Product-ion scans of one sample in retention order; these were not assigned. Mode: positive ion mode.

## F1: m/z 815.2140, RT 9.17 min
149.0441 = 230
167.0550 = 141
221.0838 = 174
225.0428 = 224
239.0943 = 416
281.0499 = 158
285.0094 = 168
299.0619 = 603
300.0625 = 155
355.0694 = 999
356.0705 = 398
357.0684 = 162
359.0278 = 156
429.0864 = 144

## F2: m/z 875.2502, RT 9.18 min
149.0448 = 140
221.0842 = 118
225.0431 = 129
239.0946 = 295
281.0511 = 105
285.0096 = 119
299.0615 = 414
300.0620 = 122
355.0699 = 999
356.0698 = 320
357.0676 = 198
359.0294 = 102
429.0898 = 143
503.1080 = 174

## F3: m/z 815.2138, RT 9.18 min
149.0445 = 211
167.0540 = 169
221.0840 = 157
225.0416 = 176
239.0942 = 493
281.0512 = 169
299.0616 = 576
300.0619 = 211
355.0700 = 999
356.0715 = 401
357.0653 = 163
359.0292 = 158
415.0386 = 166
429.0887 = 151

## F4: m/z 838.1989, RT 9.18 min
149.0442 = 310
225.0432 = 337
239.0948 = 579
240.0944 = 305
285.0128 = 262
299.0613 = 624
300.0630 = 385
301.0592 = 554
355.0694 = 999
356.0700 = 766
357.0674 = 790
834.2405 = 288
835.2414 = 284
838.1982 = 904

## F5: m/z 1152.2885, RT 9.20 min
223.0597 = 110
225.0421 = 113
281.0503 = 75
285.0123 = 71
299.0631 = 129
300.0647 = 60
355.0718 = 174
356.0715 = 72
357.0684 = 133
371.0983 = 114
372.1052 = 137
373.0993 = 74
445.1189 = 70
1152.2827 = 999

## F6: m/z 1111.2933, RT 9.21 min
147.0641 = 219
149.0441 = 469
167.0542 = 319
221.0824 = 297
225.0428 = 507
239.0960 = 828
285.0107 = 323
295.1031 = 250
299.0604 = 744
355.0704 = 999
356.0696 = 382
359.0273 = 366
429.0873 = 667
430.0866 = 234

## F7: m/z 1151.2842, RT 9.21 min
167.0540 = 126
225.0435 = 207
281.0530 = 133
285.0110 = 168
299.0642 = 226
355.0703 = 334
356.0717 = 213
357.0652 = 130
359.0274 = 124
371.0994 = 272
373.0992 = 136
445.1208 = 129
446.1220 = 133
1151.2822 = 999

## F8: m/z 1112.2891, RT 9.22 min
149.0439 = 208
221.0846 = 243
225.0424 = 195
239.0956 = 578
281.0514 = 162
295.1029 = 197
299.0608 = 520
300.0619 = 175
355.0699 = 999
356.0716 = 341
359.0275 = 224
429.0877 = 711
430.0899 = 312
503.1040 = 210

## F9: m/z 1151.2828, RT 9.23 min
223.0634 = 177
225.0433 = 196
281.0521 = 150
285.0086 = 175
299.0622 = 271
355.0691 = 311
356.0750 = 204
359.0259 = 181
371.1015 = 305
372.1013 = 187
373.0977 = 176
429.0887 = 122
445.1239 = 142
1151.2819 = 999

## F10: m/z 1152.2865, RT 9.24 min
223.0642 = 148
281.0521 = 99
299.0617 = 143
301.0630 = 63
355.0713 = 182
356.0730 = 99
359.0271 = 67
371.1036 = 259
372.0999 = 107
373.1014 = 139
429.0844 = 67
445.1215 = 82
446.1248 = 58
1152.2804 = 999

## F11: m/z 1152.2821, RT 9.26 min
223.0666 = 89
225.0444 = 106
285.0096 = 182
300.0595 = 109
355.0685 = 148
356.0758 = 159
359.0272 = 97
360.0233 = 78
371.0995 = 191
372.1042 = 101
373.0932 = 200
447.1124 = 111
505.1034 = 91
1152.2833 = 999

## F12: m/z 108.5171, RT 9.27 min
108.0568 = 999
108.0782 = 277

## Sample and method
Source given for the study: Homo sapiens
MS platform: maXis
Strain: Lactobacillus gasseri EX336960VC06
Setting: anaerobic
Extract: SPE, 100% methanol elution
Medium: tryptic soy broth
Method: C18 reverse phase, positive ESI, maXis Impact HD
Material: culture supernatant
Title: HMP cultures full set
MassIVE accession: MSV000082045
